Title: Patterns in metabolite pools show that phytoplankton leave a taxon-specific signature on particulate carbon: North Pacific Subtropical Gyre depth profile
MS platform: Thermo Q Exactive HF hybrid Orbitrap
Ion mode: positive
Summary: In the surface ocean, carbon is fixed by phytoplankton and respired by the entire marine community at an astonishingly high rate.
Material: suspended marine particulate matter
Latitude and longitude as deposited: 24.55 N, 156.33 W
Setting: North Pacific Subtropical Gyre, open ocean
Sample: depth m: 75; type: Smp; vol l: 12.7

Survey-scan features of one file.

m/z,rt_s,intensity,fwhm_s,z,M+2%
274.036,599,7.5e4,4,-,-
136.062,599,6.6e5,2,-,-
141.047,599,1.5e5,1,-,-
156.991,601,3.6e5,2,-,-
216.096,601,5.7e4,18,-,-
315.196,601,2.0e5,3,1,-
197.020,602,1.3e5,407,-,-
614.412,602,5.5e4,5,1,-
401.232,602,1.6e5,3,1,-
297.646,602,8.7e4,3,2,-
373.238,602,5.0e4,3,-,-
305.632,603,6.5e4,2,2,-
277.133,603,5.8e4,2,2,-
442.259,603,4.9e4,2,-,-
279.159,604,2.2e5,3,1,-
156.991,604,3.6e5,2,-,-
147.031,604,7.0e4,336,-,-
224.012,605,4.7e5,220,-,-
95.050,605,1.5e5,8,-,-
127.039,605,1.1e5,1,-,-
249.185,605,6.4e4,3,-,-
269.211,606,9.6e4,3,1,-
156.991,607,3.5e5,3,-,-
255.232,608,5.2e4,15,-,-
95.050,609,1.0e5,3,-,-
259.165,610,6.0e4,3,-,-
478.317,611,5.6e4,2,-,-
214.253,612,9.0e4,3,-,-
450.285,612,7.5e4,3,1,-
355.227,612,5.4e4,2,-,-
325.238,612,1.3e5,3,1,-
307.227,613,5.1e4,4,-,-
277.180,614,3.8e5,3,1,-
141.047,614,1.5e5,1,-,-
221.117,614,6.2e4,3,-,-
136.062,615,5.4e5,2,1,-
127.039,615,1.2e5,1,-,-
95.050,615,1.1e5,5,-,-
127.050,615,5.4e4,4,-,-
156.991,615,3.6e5,3,-,-
433.259,615,4.4e5,2,1,-
95.050,616,1.4e5,2,-,-
399.251,617,2.8e5,3,1,-
188.564,617,1.1e5,19,-,-
297.058,618,1.4e5,3,1,19
95.050,618,1.3e5,3,-,-
350.327,618,5.5e4,3,-,-
307.227,618,4.6e4,5,-,-
327.251,619,2.0e5,3,1,-
305.269,619,2.0e5,3,1,-
322.296,619,1.9e5,3,1,-
283.225,619,1.0e5,3,-,-
116.053,619,5.7e4,5,-,-
278.269,619,5.2e4,3,-,-
358.980,619,5.1e4,3,-,-
261.243,619,1.6e5,3,1,-
188.564,619,1.0e5,2,-,-
267.251,619,7.6e4,3,-,-
311.277,619,7.4e4,2,1,-
156.991,620,3.6e5,10,-,-
211.004,620,5.8e4,402,-,-
349.163,620,1.1e5,3,1,-
365.136,620,4.7e4,3,-,-
163.076,620,6.7e4,4,-,-
95.050,621,1.2e5,6,-,-
293.175,623,5.6e4,3,-,-
672.454,624,5.6e4,5,1,-
271.227,624,1.3e5,5,1,-
133.033,625,4.6e4,8,-,-
100.113,627,3.8e5,688,-,-
219.175,627,3.5e5,3,1,-
95.050,627,1.1e5,2,-,-
141.047,627,6.4e4,1,-,-
180.160,627,5.1e4,1,-,-
231.116,627,5.0e4,2,-,-
249.185,628,3.4e5,3,1,-
321.243,629,3.9e5,3,1,-
156.991,629,3.5e5,5,-,-
235.169,630,6.6e5,4,1,-
336.275,631,4.9e4,7,-,-
341.230,632,5.3e4,7,-,-
327.078,633,2.9e5,3,1,-
109.524,633,6.2e4,3,-,-
207.018,634,5.6e4,396,-,-
424.364,634,5.0e4,3,1,-
156.991,634,3.4e5,3,-,-
95.050,634,1.1e5,18,-,-
141.047,634,5.5e4,1,-,-
380.337,635,4.9e4,4,-,-
269.248,636,6.7e4,3,-,-
321.243,637,2.5e5,3,1,-
216.096,637,4.6e4,14,-,-
141.047,638,7.3e4,1,-,-
388.245,638,5.3e4,3,-,-
127.039,640,3.6e5,1,-,-
141.047,640,1.1e5,1,-,-
366.140,640,6.5e4,7,-,-
110.060,640,5.7e4,2,-,-
348.162,640,5.0e4,7,-,-
349.163,640,5.9e5,7,1,2
388.212,640,1.3e5,7,1,-
326.194,640,6.4e4,6,1,-
301.141,640,4.7e4,5,-,-
163.076,641,3.9e5,6,1,-
365.136,641,2.9e5,7,-,-
343.154,641,2.3e5,7,1,-
360.181,641,1.4e5,7,1,-
105.034,641,5.7e4,7,-,-
195.020,641,1.7e5,379,-,-
156.991,643,3.5e5,4,-,-
730.496,643,5.7e4,5,1,-
216.096,643,5.0e4,13,-,-
197.017,644,4.7e4,314,-,-
224.989,644,5.4e4,505,-,-
336.311,645,7.6e4,3,-,-
341.267,645,7.5e4,3,1,-
319.285,645,5.4e4,3,-,-
194.118,645,4.7e5,668,-,-
475.298,645,6.0e4,3,-,-
275.258,646,5.8e4,3,-,-
95.050,647,8.1e4,1,-,-
156.991,648,3.3e5,3,-,-
95.050,648,1.3e5,23,-,-
216.097,648,4.6e4,13,-,-
130.522,649,1.8e5,376,-,-
133.033,653,4.6e4,4,-,-
132.531,654,4.3e5,540,-,-
228.232,654,7.9e4,41,1,-
256.264,655,5.5e4,4,-,-
111.024,655,4.5e4,1,-,-
482.406,656,1.1e5,4,1,-
91.055,657,2.8e5,3,1,-
205.086,657,6.9e4,3,-,-
219.175,657,6.4e4,4,-,-
149.024,657,5.6e5,4,1,-
358.202,657,2.4e5,4,1,-
319.152,657,2.0e5,3,1,-
335.126,657,1.7e5,3,1,-
190.050,657,1.4e5,4,1,-
421.353,658,4.8e4,4,-,-
438.380,658,2.2e5,4,1,-
443.335,658,1.1e5,4,1,-
394.353,659,2.7e5,4,1,-
377.327,660,1.2e5,4,1,-
399.309,660,1.1e5,4,1,-
788.538,660,4.7e4,5,1,-
355.282,660,1.5e5,4,1,-
350.327,660,1.4e5,4,1,-
339.309,660,6.5e4,4,1,-
188.564,661,8.7e4,24,-,-
183.010,661,7.6e4,499,-,-
180.022,661,4.8e4,348,-,-
156.991,662,3.3e5,2,-,-
519.220,662,8.2e4,5,1,-
216.094,662,6.2e4,11,-,-
209.077,662,6.1e4,14,-,-
133.033,663,4.5e4,2,-,-
181.015,663,2.0e5,534,-,-
223.989,666,4.5e5,663,-,-
109.524,667,5.6e4,4,-,-
156.991,668,3.0e5,5,-,-
216.097,668,5.9e4,15,-,-
143.061,669,1.9e5,293,-,-
133.530,669,6.5e4,328,-,-
133.033,669,4.7e4,11,-,-
156.991,672,2.9e5,5,-,-
188.564,674,7.3e4,43,-,-
199.988,676,7.2e5,6,-,-
299.258,676,7.4e4,8,-,-
156.991,678,3.0e5,10,-,-
496.422,678,1.2e5,4,1,-
199.988,678,7.0e5,4,-,-
457.351,679,1.2e5,4,1,-
216.094,679,5.0e4,19,-,-
452.395,679,2.3e5,4,1,4
435.369,679,4.7e4,4,1,-
408.369,681,2.6e5,4,1,-
413.324,681,1.3e5,4,1,-
391.342,682,8.3e4,4,1,-
369.298,683,7.2e4,4,1,-
364.342,683,7.0e4,4,1,-
111.021,686,6.4e5,2,-,-
199.988,686,7.1e5,7,-,-
216.096,688,5.6e4,20,-,-
90.009,689,4.6e4,9,-,-
199.988,690,6.8e5,29,-,-
554.427,690,4.9e4,4,1,-
156.991,690,2.7e5,7,-,-
123.046,690,1.3e5,29,-,-
133.033,690,5.1e4,6,-,-
109.524,692,5.8e4,4,-,-
156.991,693,2.9e5,9,-,-
510.401,693,5.2e4,4,1,-
151.035,694,2.9e5,494,-,-
95.050,694,7.9e4,94,-,-
115.059,696,4.8e4,12,-,-
466.374,697,4.7e4,9,1,-
115.060,701,5.0e4,5,-,-
256.264,702,1.6e5,3,1,-
317.314,702,7.2e4,3,-,-
284.295,702,7.1e4,3,-,-
133.033,704,4.8e4,3,-,-
156.991,705,2.7e5,4,-,-
132.035,706,1.2e5,396,-,-
130.035,706,1.2e5,334,-,-
312.677,707,8.6e4,291,-,-
156.991,707,2.8e5,3,-,-
284.331,707,7.0e4,4,1,-
441.243,708,1.4e5,6,1,8
476.280,709,1.4e5,6,1,-
459.253,709,5.7e4,5,-,-
504.311,709,5.4e4,5,1,-
481.235,709,5.1e4,6,-,-
109.524,711,6.3e4,4,-,-
111.522,711,7.1e4,78,-,-
409.314,715,5.3e5,3,1,3
425.288,715,3.0e5,3,1,-
156.991,715,2.9e5,8,-,-
420.332,715,1.5e5,3,1,-
403.306,715,9.7e4,3,1,-
171.138,715,9.3e4,3,-,-
519.370,715,5.9e4,4,-,-
123.046,716,1.1e5,13,-,-
156.991,717,2.8e5,8,-,-
270.316,718,5.5e4,4,1,-
216.095,719,4.8e4,38,-,-
199.988,720,6.0e5,103,-,-
115.059,725,4.8e4,7,-,-
548.391,726,8.4e4,5,2,-
156.991,726,2.5e5,3,-,-
593.367,728,8.1e4,6,1,-
604.385,728,5.1e4,6,1,-
115.060,728,4.6e4,8,-,-
214.986,729,7.7e4,301,-,-
156.991,731,2.4e5,3,-,-
211.988,731,6.6e4,193,-,-
129.536,732,8.7e4,308,-,-
115.060,732,4.9e4,12,-,-
156.991,734,2.7e5,3,-,-
577.412,735,8.7e4,6,2,-
115.060,735,4.7e4,7,-,-
156.991,735,2.5e5,1,-,-
271.275,737,4.0e5,3,1,-
156.991,737,2.6e5,1,-,-
211.988,737,7.0e4,13,-,-
212.986,737,1.1e5,352,-,-
123.046,738,9.8e4,30,-,-
216.096,738,5.3e4,40,-,-
215.980,740,3.5e5,380,-,-
111.021,740,7.1e5,3,-,-
156.991,742,2.6e5,7,1,-
284.295,743,9.7e4,3,1,-
606.433,744,1.2e5,4,2,-
156.991,745,2.4e5,13,-,-
215.983,746,1.1e5,356,-,-
115.059,747,4.9e4,10,-,-
95.044,748,2.1e5,480,-,-
109.524,749,5.2e4,3,-,-
635.454,753,9.7e4,5,2,-
554.177,753,5.9e4,3,1,18
109.524,756,5.0e4,8,-,-
94.547,756,1.2e5,430,-,-
156.991,759,1.9e5,3,-,-
211.988,761,6.9e4,126,-,-
664.475,762,9.6e4,5,2,-
94.546,763,1.7e5,433,-,-
384.348,764,2.4e5,3,1,-
338.342,764,1.4e5,3,1,-
214.983,765,5.7e4,304,-,-
115.060,765,5.4e4,17,-,-
123.046,765,7.9e4,47,-,-
169.141,765,1.5e5,319,-,-
156.991,766,2.0e5,5,-,-
216.096,767,5.3e4,18,-,-
131.035,769,1.5e5,325,-,-
216.095,769,4.9e4,10,-,-
693.495,770,9.7e4,4,2,-
684.982,770,4.8e4,4,2,-
115.060,771,6.0e4,11,-,-
156.991,773,1.8e5,4,-,-
216.096,775,4.9e4,12,-,-
115.060,775,4.8e4,10,-,-
109.524,776,4.5e4,4,-,-
722.516,777,8.9e4,5,2,-
156.991,778,1.7e5,7,-,-
371.316,778,7.3e4,3,1,-
205.017,780,2.4e5,298,-,-
115.060,781,6.3e4,11,-,-
109.524,782,4.8e4,4,-,-
111.021,783,4.7e5,2,-,-
751.537,784,8.7e4,4,2,-
156.991,785,1.5e5,4,-,-
111.021,788,5.1e5,2,-,-
156.991,788,1.6e5,5,-,-
628.196,791,5.1e4,3,1,31
115.060,791,5.8e4,9,-,-
780.558,791,7.9e4,5,2,-
115.060,793,5.2e4,14,-,-
111.021,793,4.3e5,3,-,-
156.991,794,1.5e5,6,-,-
810.081,797,6.9e4,4,2,-
809.579,798,6.5e4,5,-,-
216.096,798,4.8e4,6,-,-
156.991,800,1.3e5,6,-,-
216.096,801,5.0e4,3,-,-
838.600,804,4.6e4,5,2,-
115.060,805,5.6e4,13,-,-
216.095,805,4.6e4,8,-,-
115.060,806,5.0e4,8,-,-
156.991,806,1.3e5,3,-,-
216.096,806,4.7e4,12,-,-
123.046,807,5.8e4,18,-,-
100.076,807,2.9e5,4,-,-
115.060,808,5.1e4,7,-,-
156.991,814,1.2e5,13,-,-
115.060,816,5.6e4,9,-,-
216.096,816,4.8e4,14,-,-
435.411,816,1.1e5,3,1,-
115.059,821,5.4e4,14,-,-
156.991,822,1.2e5,2,-,-
111.021,822,4.3e5,6,-,-
123.046,824,4.9e4,21,-,-
216.096,825,5.2e4,10,-,-
115.060,826,6.0e4,13,-,-
156.991,826,1.2e5,5,-,-
477.293,829,4.8e4,3,1,-
115.060,830,5.8e4,8,-,-
216.095,831,4.7e4,10,-,-
531.409,834,8.9e4,3,1,-
156.991,837,1.3e5,19,-,-
111.021,839,5.0e5,15,-,-
216.096,839,5.5e4,8,-,-
115.060,839,5.5e4,11,-,-
100.076,841,3.9e5,235,1,-
216.096,842,5.1e4,3,-,-
95.061,844,7.3e4,434,-,-
216.095,846,4.7e4,4,-,-
192.062,847,1.6e5,445,-,-
368.425,847,1.3e5,5,1,-
216.095,849,4.6e4,9,-,-
156.991,850,1.2e5,18,-,-
435.411,851,2.9e5,3,1,8
453.421,851,6.1e4,3,1,-
436.414,852,4.9e4,3,-,-
536.166,859,8.4e4,3,1,28
92.038,859,8.7e4,390,-,-
115.059,860,6.6e4,32,-,-
216.095,861,4.5e4,15,-,-
115.060,864,5.2e4,27,-,-
543.544,866,9.7e4,4,1,-
582.594,866,5.5e4,4,1,-
537.536,867,6.9e5,4,1,6
559.518,867,7.0e4,6,-,-
156.991,868,8.8e4,50,-,-
610.185,887,5.6e4,3,1,34
565.567,888,6.5e5,6,1,7
571.576,888,9.1e4,6,1,-
587.549,888,7.1e4,6,1,-
610.625,888,4.9e4,5,1,-
663.455,895,3.0e5,3,1,11
708.513,895,1.0e5,3,1,13
680.481,895,1.0e5,3,1,11
115.059,900,6.4e4,90,-,-
593.599,909,1.4e5,6,1,11
216.096,917,5.1e4,36,-,-
184.030,935,5.3e4,281,-,-
216.096,938,5.3e4,16,-,-
118.068,948,4.9e4,77,-,-
182.033,978,1.2e5,315,-,-
247.167,1011,5.7e4,252,-,-
123.092,1020,7.3e4,200,-,-
102.128,1021,5.9e4,192,-,-
94.066,1022,2.6e5,220,1,-
104.108,1039,9.3e4,80,-,-
225.196,1050,8.5e4,165,-,-
131.035,1057,5.3e4,26,-,-
115.060,1058,6.9e4,36,-,-
111.021,1060,2.3e5,31,-,-
115.059,1060,8.6e4,34,-,-
115.558,1062,1.0e5,239,-,-
114.559,1063,6.3e5,337,-,-
132.035,1069,6.8e4,31,-,-
182.985,1070,1.2e5,28,-,-
200.147,1071,2.1e5,143,-,-
162.043,1073,2.2e5,105,-,-
146.980,1076,4.0e5,45,-,-
387.199,1077,6.9e4,74,-,-
249.111,1077,6.0e4,56,-,-
445.241,1077,5.0e4,72,-,-
97.077,1079,3.5e5,2,-,-
113.060,1079,8.2e4,1,-,-
117.030,1079,4.7e4,2,-,-
142.098,1080,1.7e5,1,-,-
98.080,1080,5.8e4,2,-,-
